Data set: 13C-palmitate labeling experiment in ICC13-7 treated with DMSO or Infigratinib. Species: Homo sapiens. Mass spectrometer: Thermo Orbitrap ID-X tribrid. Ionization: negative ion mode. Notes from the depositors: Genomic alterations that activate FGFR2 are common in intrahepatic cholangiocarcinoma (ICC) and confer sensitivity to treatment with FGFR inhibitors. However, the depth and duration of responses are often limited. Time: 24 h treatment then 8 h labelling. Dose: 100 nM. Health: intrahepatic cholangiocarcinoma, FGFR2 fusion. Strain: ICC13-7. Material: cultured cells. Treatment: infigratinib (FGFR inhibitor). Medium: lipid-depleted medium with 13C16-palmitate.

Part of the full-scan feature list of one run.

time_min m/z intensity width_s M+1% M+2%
12.39 108.012 1.1e5 19 - -
12.39 125.032 1.1e5 9 - -
12.45 94.981 1.1e6 28 - -
12.45 89.024 8.5e5 23 - -
12.45 113.036 5.5e5 9 5 -
12.45 168.043 3.3e5 14 4 -
12.45 195.051 1.9e5 9 - -
12.45 119.976 1.4e5 19 - -
12.45 195.044 1.3e5 8 18 -
12.45 130.087 1.1e5 14 8 -
12.47 131.046 1.2e6 6 1 1
12.47 127.051 2.5e5 28 - -
12.47 116.929 2.1e5 41 - -
12.47 114.020 2.0e5 15 4 -
12.53 96.970 1.5e6 19 - -
12.53 212.075 8.2e5 157 - -
12.53 161.046 7.9e5 6 8 1
12.53 127.051 6.6e5 9 - -
12.53 113.036 5.9e5 9 4 -
12.53 662.101 5.5e5 23 21 4
12.53 146.065 5.0e5 13 9 -
12.53 112.052 1.4e5 6 - -
12.53 132.050 1.3e5 14 11 3
12.53 195.044 1.3e5 13 18 -
12.53 100.986 1.2e5 28 - -
12.53 137.054 1.1e5 14 - -
12.53 153.028 1.1e5 9 - -
12.53 136.892 9.5e4 27 - -
12.53 540.054 8.7e4 23 - -
12.55 165.059 4.5e5 9 5 29
12.55 121.041 8.9e4 14 - -
12.61 150.023 6.5e5 9 - -
12.61 161.046 6.5e5 13 9 1
12.61 163.052 4.3e5 9 9 -
12.61 128.035 3.7e5 9 - -
12.61 188.056 2.4e5 9 13 12
12.61 190.063 1.5e5 9 16 28
12.69 96.970 1.2e6 19 - -
12.69 102.056 6.5e5 10 12 -
12.69 124.007 5.7e5 23 1 -
12.69 130.087 8.5e4 19 - -
12.69 104.004 8.2e4 13 - -
12.71 131.014 6.5e5 14 - -
12.71 168.028 1.8e5 23 18 -
12.71 121.041 1.6e5 14 6 -
12.71 113.036 1.3e5 14 - -
12.77 102.056 1.4e6 9 5 12
12.77 105.000 9.7e5 15 - -
12.77 130.042 7.2e5 18 10 20
12.77 429.104 7.0e5 14 10 -
12.77 103.059 5.3e5 9 - -
12.77 130.017 3.5e5 14 - -
12.77 361.102 3.0e5 14 - -
12.77 104.035 1.4e5 5 - -
12.77 74.025 1.4e5 18 - -
12.77 363.108 1.3e5 14 - -
12.77 105.066 1.2e5 13 - -
12.77 78.959 1.2e5 28 - -
12.77 214.045 1.1e5 14 - -
12.78 152.060 2.5e5 14 - -
12.78 131.045 1.6e5 14 - -
12.84 96.970 9.7e5 27 - -
12.84 103.059 4.3e5 9 - -
12.84 216.053 1.8e5 23 - -
12.84 240.045 1.5e5 18 - -
12.84 112.052 1.3e5 46 - -
12.84 236.031 9.0e4 28 - -
12.86 124.007 8.8e5 9 - -
12.86 130.042 3.0e5 14 12 21
12.86 105.017 2.8e5 14 - -
12.86 134.895 9.5e4 14 - -
12.86 121.041 9.2e4 18 - -
12.86 170.035 8.8e4 27 - -
12.92 128.035 1.0e6 13 16 2
12.92 74.025 7.0e5 18 - -
12.92 102.056 5.9e5 14 - -
12.92 130.017 5.5e5 17 - -
12.92 104.035 4.2e5 14 4 -
12.92 116.047 4.1e5 14 3 -
12.92 105.017 3.4e5 17 - -
12.92 104.004 2.1e5 13 - -
12.92 346.056 8.7e4 42 - -
12.93 131.014 9.4e5 9 - -
12.93 104.035 3.8e5 27 4 -
12.93 149.024 2.2e5 18 - -
12.93 129.021 1.4e5 37 - -
12.93 174.024 1.2e5 19 - -
12.93 138.988 8.8e4 19 - -
12.99 218.993 1.0e6 41 - -
12.99 174.041 7.8e5 9 5 20
12.99 76.970 5.2e5 18 - -
12.99 148.028 1.3e5 14 - -
12.99 116.929 1.0e5 14 - -
13.01 105.000 1.3e6 18 - -
13.01 174.041 6.9e5 14 6 22
13.01 104.035 2.9e5 14 5 -
13.01 175.043 2.1e5 9 - -
13.01 116.047 1.9e5 13 - -
13.01 164.984 9.3e4 14 - -
13.07 131.014 9.0e5 14 - -
13.07 217.997 7.0e5 46 - -
13.07 130.017 6.1e5 10 - -
13.07 105.017 4.2e5 18 - -
13.07 272.054 3.4e5 18 6 -
13.07 124.007 3.0e5 14 - -
13.07 175.021 1.4e5 45 - -
13.07 174.024 1.1e5 18 - -
13.08 105.017 3.0e5 15 - -
13.08 145.062 3.0e5 13 - -
13.08 130.017 2.8e5 18 - -
13.08 100.986 1.8e5 14 - -
13.08 105.000 1.1e5 18 - -
13.15 94.981 1.4e6 41 - -
13.15 105.000 1.2e6 10 1 -
13.15 131.014 7.8e5 19 - -
13.15 132.030 3.4e5 6 - -
13.15 217.001 1.6e5 41 - -
13.15 198.954 8.6e4 28 - -
13.15 164.984 8.6e4 14 - -
13.16 146.046 1.1e6 13 - -
13.16 131.014 4.6e5 14 - -
13.16 148.053 4.5e5 15 - -
13.16 175.043 4.1e5 28 - -
13.16 105.017 3.4e5 14 - -
13.16 145.062 3.1e5 28 - -
13.16 105.000 1.6e5 6 8 -
13.16 104.021 1.4e5 18 - -
13.22 78.959 1.1e6 14 - -
13.22 182.059 4.7e5 6 - -
13.22 100.986 1.8e5 18 - -
13.22 334.126 8.4e4 18 - -
13.24 132.030 1.0e6 17 9 12
13.24 130.017 6.4e5 18 - -
13.24 149.024 2.4e5 9 - -
13.24 137.041 1.7e5 17 - -
13.24 104.021 1.6e5 32 - -
13.24 138.988 1.5e5 22 - -
13.24 128.035 1.4e5 18 - -
13.24 116.929 1.4e5 14 - -
13.30 132.030 9.4e5 14 9 13
13.30 76.970 6.2e5 18 - -
13.30 124.007 3.4e5 14 - -
13.30 487.100 1.1e5 18 - -
13.31 105.000 1.1e6 103 - -
13.31 104.004 2.4e5 33 - -
13.31 129.021 1.1e5 17 - -
13.38 168.043 2.8e5 27 - -
13.38 95.962 1.4e5 37 - -
13.38 104.021 1.1e5 22 - -
13.38 131.046 1.1e5 14 - -
13.38 280.036 1.0e5 28 - -
13.38 117.019 8.6e4 6 - -
13.39 132.030 1.0e6 17 6 12
13.39 182.059 7.9e5 32 5 -
13.39 146.046 2.7e5 17 - -
13.39 116.929 1.2e5 29 - -
13.39 122.985 1.1e5 23 - -
13.45 119.026 3.4e5 5 5 9
13.45 303.035 3.0e5 18 - -
13.45 154.027 2.4e5 15 5 -
13.45 118.023 1.7e5 5 6 11
13.45 789.140 1.3e5 14 - -
13.45 145.062 1.3e5 14 - -
13.45 558.064 1.1e5 23 - -
13.45 218.035 1.1e5 33 - -
13.45 628.056 8.8e4 14 - -
13.47 175.043 2.2e5 9 - -
13.47 105.017 1.7e5 18 - -
13.47 100.986 9.2e4 17 - -
13.53 73.030 5.1e5 19 - -
13.53 120.029 3.1e5 8 - -
13.53 147.030 1.7e5 10 12 -
13.53 99.009 1.2e5 19 - -
13.53 78.960 8.3e4 24 - -
13.53 258.038 8.3e4 19 - -
13.54 154.027 4.1e5 9 3 -
13.54 105.017 2.0e5 23 - -
13.61 117.019 1.6e6 9 - -
13.61 171.006 4.9e5 10 4 3
13.61 145.014 3.2e5 6 - -
13.61 104.004 2.0e5 18 - -
13.61 147.021 1.4e5 6 - -
13.61 147.030 1.4e5 10 15 -
13.62 138.988 1.1e5 23 - -
13.69 101.024 7.5e5 10 - -
13.69 192.018 5.2e5 18 3 -
13.69 421.064 3.3e5 14 - -
13.69 393.094 3.2e5 14 8 -
13.69 232.010 2.5e5 19 - -
13.69 88.040 2.5e5 14 - -
13.69 120.981 1.2e5 14 - -
13.70 101.024 6.5e5 13 - -
13.70 146.018 5.6e5 9 2 1
13.70 148.024 5.2e5 5 - -
13.70 154.027 4.9e5 9 - -
13.70 175.043 4.1e5 39 - -
13.70 102.028 3.4e5 9 - -
13.70 162.041 1.8e5 14 7 -
13.70 103.031 1.7e5 9 7 13
13.70 150.031 9.1e4 9 - -
13.76 145.014 1.3e6 14 8 9
13.76 171.006 1.2e6 14 5 1
13.76 76.970 8.3e5 38 - -
13.76 147.021 6.5e5 14 1 18
13.76 161.046 8.6e4 10 7 14
13.78 179.056 1.2e6 14 16 3
13.78 171.007 4.8e5 9 12 3
13.78 154.027 2.1e5 19 - -
13.84 171.006 1.2e6 19 - -
13.84 182.059 3.8e5 24 - -
13.84 145.014 2.9e5 14 - -
13.84 89.024 1.8e5 38 - -
13.84 205.053 1.7e5 24 - -
13.84 201.038 8.9e4 19 - -
13.84 283.030 8.4e4 19 - -
13.86 171.007 3.7e5 16 9 3
13.86 145.014 1.4e5 19 - -
13.86 105.017 1.3e5 25 - -
13.86 175.044 8.4e4 10 - -
13.93 154.027 3.3e5 20 - -
13.93 103.004 3.0e5 15 - -
13.93 333.059 2.2e5 15 - -
13.93 116.929 1.6e5 24 - -
13.93 162.041 1.5e5 15 - -
14.01 76.970 8.8e5 26 - -
14.01 171.006 8.1e5 15 0 1
14.01 116.929 1.9e5 15 - -
14.01 89.024 1.8e5 20 - -
14.01 112.052 1.3e5 25 - -
14.03 171.006 3.9e5 26 0 2
14.10 100.986 2.3e5 16 - -
14.11 179.056 1.1e5 15 - -
14.18 171.006 4.7e5 15 0 -
14.18 175.043 3.9e5 15 - -
14.18 131.014 1.3e5 15 - -
14.20 171.006 2.5e5 27 - -
14.20 154.027 1.9e5 26 4 -
14.20 116.929 1.8e5 26 - -
14.20 162.041 1.0e5 50 - -
14.27 78.959 8.9e5 21 - -
14.27 76.970 8.8e5 15 - -
14.27 445.053 5.0e5 21 10 -
14.27 175.043 4.3e5 15 - -
14.27 100.986 2.4e5 15 - -
14.27 133.014 2.1e5 11 14 25
14.27 104.004 1.8e5 16 - -
14.27 202.079 1.2e5 10 - -
14.27 198.954 1.0e5 36 - -
14.29 130.017 1.0e5 51 - -
14.35 90.971 1.7e5 46 - -
14.37 131.014 1.3e5 40 - -
14.44 76.970 8.4e5 40 - -
14.45 175.043 4.2e5 21 - -
14.45 133.014 3.8e5 14 1 24
14.45 171.006 2.4e5 21 - -
14.52 565.048 6.5e5 20 17 4
14.52 133.014 6.3e5 15 1 27
14.52 100.986 2.7e5 25 - -
14.52 282.020 2.2e5 20 - -
14.54 175.043 1.6e5 10 - -
14.54 154.027 1.1e5 10 - -
14.61 89.024 1.6e5 41 - -
14.61 105.017 1.4e5 36 - -
14.61 140.012 9.5e4 6 - -
14.62 133.014 4.8e5 10 11 -
14.62 175.043 4.3e5 15 6 -
14.62 112.052 1.3e5 36 - -
14.69 78.959 6.6e5 20 - -
14.69 116.929 1.8e5 46 - -
14.71 138.988 8.4e4 32 - -
14.77 140.012 1.4e6 15 3 1
14.77 78.959 1.1e6 20 - -
14.77 133.014 3.0e5 20 7 13
14.77 259.022 1.4e5 57 7 -
14.77 95.980 8.7e4 62 - -
14.86 104.004 1.4e5 39 - -
14.86 425.081 1.1e5 23 19 28
14.87 140.012 9.2e5 16 0 2
14.87 175.043 3.7e5 20 - -
14.94 96.970 7.7e5 32 - -
14.94 100.986 2.5e5 21 1 -
14.94 90.971 1.7e5 18 - -
14.96 140.012 1.0e6 10 0 2
14.96 112.052 1.3e5 20 4 -
15.03 89.024 1.5e5 13 - -
15.04 140.012 1.0e6 11 5 -
15.07 175.043 3.4e5 10 - -
15.07 200.986 2.0e5 13 12 -
15.12 281.031 1.4e5 34 5 -
15.13 140.012 1.0e6 5 0 2
15.13 112.052 1.3e5 11 - -
15.16 78.959 1.7e6 8 - -
15.16 94.981 1.6e6 8 - -
15.16 105.000 6.2e5 20 - -
15.16 161.994 1.1e5 26 - -
15.18 140.012 1.0e6 5 2 2
15.21 76.970 7.6e5 11 - -
15.21 100.986 2.3e5 8 - -
15.21 90.971 1.6e5 14 - -
15.21 338.066 1.5e5 14 10 19
15.21 116.928 1.2e5 8 - -
15.21 161.994 1.0e5 14 - -
15.22 175.043 3.9e5 14 6 1
15.25 78.959 1.6e6 11 - -
15.25 212.075 6.7e5 11 - -
15.25 123.902 1.6e5 8 - -
15.25 112.052 1.2e5 8 - -
15.30 289.068 1.8e5 14 10 -
15.30 123.902 1.1e5 8 - -
15.31 175.043 1.2e5 5 - -
15.34 76.970 7.7e5 16 - -
15.34 305.570 6.0e5 8 - -
15.34 306.574 5.4e5 8 - -
15.34 112.052 1.3e5 11 8 -
15.34 133.014 1.2e5 9 - -
15.39 613.151 1.3e6 16 41 8
15.39 212.075 8.7e5 32 10 -
15.39 175.043 3.5e5 13 5 -
15.39 306.067 2.1e5 15 26 -
15.39 89.024 1.4e5 26 5 -
15.39 307.070 1.3e5 21 44 -
15.39 138.971 1.1e5 9 - -
15.39 633.126 8.6e4 16 33 12
15.40 140.012 1.3e6 8 0 1
15.40 100.986 1.6e5 13 - -
15.43 78.959 9.1e5 10 - -
15.43 615.158 5.6e5 16 42 23
15.43 307.577 2.6e5 16 51 -
15.43 112.052 1.2e5 18 - -
15.43 133.014 9.0e4 10 1 29
15.47 96.970 3.7e5 10 - -
15.47 175.043 3.3e5 13 6 -
15.48 140.012 6.8e5 9 - -
15.52 118.942 2.7e5 8 - -
15.52 709.111 2.6e5 13 36 58
15.53 118.942 1.5e5 8 - -
15.56 140.012 1.2e6 8 - -
15.56 76.970 7.3e5 15 - -
15.56 79.957 2.7e5 16 - -
15.56 118.942 2.7e5 8 - -
15.56 216.909 2.1e5 13 - -
15.56 97.959 1.5e5 10 - -
15.57 194.927 1.5e6 5 1 13
15.57 118.942 1.6e5 8 - -
15.57 175.043 1.1e5 9 - -
15.60 118.942 2.8e5 8 - -
15.61 140.012 6.9e5 5 2 -
15.61 118.942 1.3e5 5 - -
15.64 94.981 1.5e6 11 - -
15.64 140.012 1.3e6 8 0 -
15.69 78.959 9.5e5 11 - -
15.69 118.942 1.6e5 5 - -
15.69 89.024 1.3e5 21 - -
15.70 175.043 3.7e5 11 - -
15.73 94.981 1.5e6 8 - -
15.73 76.970 7.5e5 11 - -
15.73 90.971 1.8e5 24 - -
15.75 112.052 1.2e5 13 - -
15.78 78.959 1.1e6 8 - -
15.78 100.986 2.2e5 11 1 1
15.78 98.967 1.3e5 19 - -
15.82 94.981 1.6e6 11 - -
15.82 212.075 7.7e5 23 - -
15.82 96.970 4.7e5 16 - -
15.82 100.986 2.5e5 5 1 1
15.82 116.929 1.1e5 19 - -
15.84 140.012 8.7e5 5 - -
15.84 175.043 3.8e5 8 5 1
15.87 76.970 7.2e5 13 - -
15.87 100.986 2.3e5 4 - -
15.91 140.012 1.7e6 8 0 -
15.91 94.981 1.7e6 13 - -
15.91 105.000 4.3e5 9 - -
15.93 140.012 8.4e5 5 0 -
15.96 78.959 9.7e5 10 - -
15.96 96.970 4.5e5 10 - -
15.96 175.043 3.8e5 8 - -
15.96 100.986 2.5e5 10 1 -
15.96 88.988 1.0e5 24 - -
15.97 140.012 1.6e6 5 - -
16.01 175.043 3.2e5 7 7 1
16.01 175.016 3.0e5 9 - -
16.01 112.052 1.3e5 20 - -
16.01 144.975 1.2e5 5 - -
16.04 105.000 4.6e5 10 - -
16.04 173.009 1.9e5 5 - -
16.04 175.016 1.5e5 7 - -
16.05 175.043 3.9e5 7 6 1
16.05 129.019 1.1e5 5 - -
16.07 94.981 1.7e6 9 - -
16.07 78.959 9.4e5 9 - -
16.09 173.009 5.1e5 7 17 -
16.09 175.016 4.4e5 7 21 25
16.09 100.986 2.9e5 5 - -
16.09 144.975 1.2e5 9 - -
16.11 94.981 1.6e6 11 - -
16.11 98.967 1.3e5 18 - -
16.13 173.009 5.0e5 14 17 -
16.13 105.000 3.8e5 16 - -
16.13 176.019 9.5e4 4 - -
